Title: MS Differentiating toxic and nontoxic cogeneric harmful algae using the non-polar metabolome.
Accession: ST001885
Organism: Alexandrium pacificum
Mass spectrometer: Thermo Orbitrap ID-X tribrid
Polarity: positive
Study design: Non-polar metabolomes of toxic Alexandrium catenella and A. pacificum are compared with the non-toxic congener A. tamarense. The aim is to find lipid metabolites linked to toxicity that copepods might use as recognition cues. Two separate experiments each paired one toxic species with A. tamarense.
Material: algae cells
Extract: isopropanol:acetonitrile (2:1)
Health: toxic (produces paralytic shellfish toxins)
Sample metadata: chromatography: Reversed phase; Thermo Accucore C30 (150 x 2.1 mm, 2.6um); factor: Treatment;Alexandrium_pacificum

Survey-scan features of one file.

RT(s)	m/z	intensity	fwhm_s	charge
268	745.558	7.4e5	6	-
268	577.519	7.3e5	6	1
268	749.533	6.4e5	6	-
268	650.583	5.6e5	5	-
268	766.559	3.9e6	7	1
268	733.645	1.4e6	6	1
268	771.573	1.1e6	4	1
268	1174.956	1.1e6	5	1
268	562.483	1.1e6	5	1
268	1098.714	7.4e5	7	1
268	716.523	6.9e5	3	1
268	679.562	6.4e5	5	1
268	601.423	6.4e5	5	1
268	631.491	5.8e5	4	-
269	289.216	1.6e6	10	1
269	626.536	1.0e6	9	-
269	603.535	9.9e5	6	1
269	1171.909	6.8e5	3	1
269	800.604	4.5e6	6	1
269	825.549	3.2e6	3	1
269	846.609	1.6e6	4	1
269	611.465	1.2e6	3	1
269	685.480	1.1e6	2	1
269	775.549	1.1e6	4	1
269	639.498	7.3e5	3	1
269	851.564	7.2e5	3	1
269	566.478	7.1e5	7	1
269	772.575	7.1e5	2	1
269	814.619	6.6e5	13	-
269	896.640	6.6e5	10	1
269	898.619	6.0e5	4	1
269	912.635	5.7e5	4	-
270	661.480	3.9e6	3	1
270	606.509	2.6e6	3	1
270	592.494	1.9e6	4	1
270	694.541	1.7e6	3	1
270	1197.924	1.2e6	4	1
270	797.531	9.7e5	3	1
270	662.536	7.7e5	4	1
270	722.536	5.5e5	4	-
270	1224.972	1.3e6	3	1
270	597.449	9.2e5	4	1
270	641.533	6.6e5	6	-
270	922.677	6.0e5	5	1
270	1273.955	5.7e5	3	1
271	631.540	1.3e6	2	-
271	173.448	5.9e5	9	-
271	1221.924	3.0e6	5	1
271	369.352	1.2e6	6	-
272	651.439	2.6e6	7	-
272	640.530	1.4e6	5	-
272	587.467	1.1e6	6	1
272	569.456	1.1e6	5	1
272	687.496	8.3e5	4	1
272	725.518	8.2e5	6	1
272	720.562	3.8e6	4	1
272	750.586	2.9e6	5	1
272	850.617	2.7e6	5	1
272	668.525	2.7e6	6	1
272	1242.984	1.9e6	3	1
272	311.237	1.5e6	4	-
272	632.544	1.4e6	5	1
272	313.274	1.2e6	4	-
272	676.599	7.1e5	7	1
272	1216.969	6.4e5	4	1
273	1363.060	8.7e5	4	1
273	618.509	6.7e5	9	1
273	848.588	5.7e5	5	-
274	652.442	9.1e5	7	-
274	653.523	7.3e5	7	-
275	972.692	8.9e5	4	1
275	782.651	6.4e5	7	1
275	424.451	3.6e6	6	1
275	756.599	1.4e6	5	1
275	790.559	6.2e5	5	1
276	736.609	6.2e5	4	1
276	703.452	5.8e5	7	1
276	751.533	4.6e6	4	1
276	339.289	7.3e5	4	-
276	706.541	6.1e5	6	1
277	717.651	1.7e6	4	1
277	774.609	6.9e5	4	1
277	754.619	3.5e6	5	1
277	661.480	2.4e6	7	1
277	780.635	7.7e5	7	1
277	800.661	5.5e5	4	1
278	684.556	1.5e6	6	1
279	1129.685	4.4e6	6	1
279	806.614	1.9e6	4	1
279	784.588	1.3e6	4	1
279	761.512	9.1e5	5	1
280	660.556	7.3e5	4	1
280	704.523	7.7e5	6	1
280	1004.755	7.2e5	4	1
280	1042.771	6.3e5	6	-
280	416.373	5.7e5	12	1
281	637.480	1.0e6	6	1
281	759.567	8.0e5	4	1
281	492.405	7.4e5	8	1
281	450.467	1.4e6	5	1
281	1028.755	9.1e5	7	1
281	934.677	7.5e5	4	1
281	986.708	7.1e5	7	1
282	478.389	1.4e6	10	-
282	958.677	1.1e6	7	1
282	707.703	1.0e6	7	1
282	586.519	4.2e6	4	1
282	649.588	6.1e5	4	1
282	413.266	5.7e5	7	-
283	1054.653	4.0e6	6	1
283	1047.878	3.8e6	4	1
283	626.512	2.1e6	4	1
283	949.605	1.4e6	4	1
283	750.680	7.3e5	6	1
283	1138.956	5.7e5	3	-
284	530.478	1.0e6	4	1
284	495.441	6.3e5	4	1
285	749.677	1.5e6	6	-
285	987.904	1.0e6	4	1
285	602.481	9.6e5	4	1
285	780.575	2.5e6	5	1
285	843.755	1.9e6	6	-
285	476.463	6.3e5	4	1
286	775.693	2.4e6	6	1
286	1123.909	8.8e5	3	1
286	498.536	4.1e6	5	1
286	526.567	1.8e6	4	1
287	880.666	4.2e6	5	1
287	688.551	3.1e6	5	1
287	475.460	1.9e6	6	-
287	497.515	1.7e6	5	1
287	634.541	1.6e6	5	1
287	993.053	1.6e6	4	1
287	772.594	1.2e6	6	1
287	844.759	1.1e6	6	1
287	693.507	9.9e5	4	1
287	511.531	5.9e5	6	1
287	806.591	4.5e6	4	1
287	1117.985	2.7e6	4	1
287	1041.954	2.2e6	3	1
287	589.483	2.0e6	4	1
287	1199.940	1.8e6	4	1
287	1275.972	1.7e6	4	1
287	1063.935	1.3e6	4	1
287	571.472	1.2e6	4	1
287	1139.967	9.6e5	3	1
287	1352.003	6.6e5	4	1
287	647.504	6.6e5	3	1
287	703.470	6.1e5	6	1
288	665.514	1.6e6	4	1
288	337.274	8.3e5	4	1
288	313.274	7.0e5	4	1
288	721.646	8.9e5	4	1
288	716.583	8.1e5	6	1
289	618.509	9.6e5	3	1
289	931.964	9.6e5	3	1
290	566.598	3.7e6	5	1
290	1268.956	1.0e6	4	1
290	1203.029	7.4e5	3	1
290	580.614	2.5e6	5	1
290	1344.987	1.2e6	4	1
290	840.586	6.2e5	3	1
291	1141.940	2.7e6	4	1
291	1225.956	1.1e6	5	1
291	597.488	8.4e5	4	-
291	524.551	8.0e5	5	1
291	1301.988	6.7e5	4	1
291	1102.849	6.3e5	5	1
291	1370.958	4.5e6	4	1
291	736.543	4.4e6	6	1
291	1294.972	2.2e6	4	1
291	615.498	1.4e6	4	1
291	792.606	6.3e5	6	1
291	1398.990	5.6e5	4	1
292	1251.971	1.2e6	4	1
292	721.507	5.7e5	6	1
292	685.436	2.5e6	5	1
292	707.491	1.9e6	5	-
292	660.556	1.6e6	6	1
292	1299.927	1.1e6	4	1
293	808.630	3.9e6	4	1
293	722.527	9.6e5	4	-
293	813.585	7.6e5	4	-
293	814.589	6.9e5	3	-
293	702.567	6.7e5	5	1
293	791.549	6.4e5	6	1
293	1004.755	5.7e5	4	1
294	763.527	1.6e6	4	-
294	786.603	1.5e6	4	1
296	732.556	2.3e6	6	1
296	589.502	1.5e6	6	1
296	644.561	6.2e5	5	1
296	705.651	6.1e5	4	1
296	560.467	2.6e6	6	1
296	630.546	1.7e6	5	-
296	565.423	1.5e6	4	1
296	478.389	1.4e6	18	-
296	731.666	1.2e6	4	1
296	960.692	6.7e5	7	1
296	737.512	5.6e5	6	1
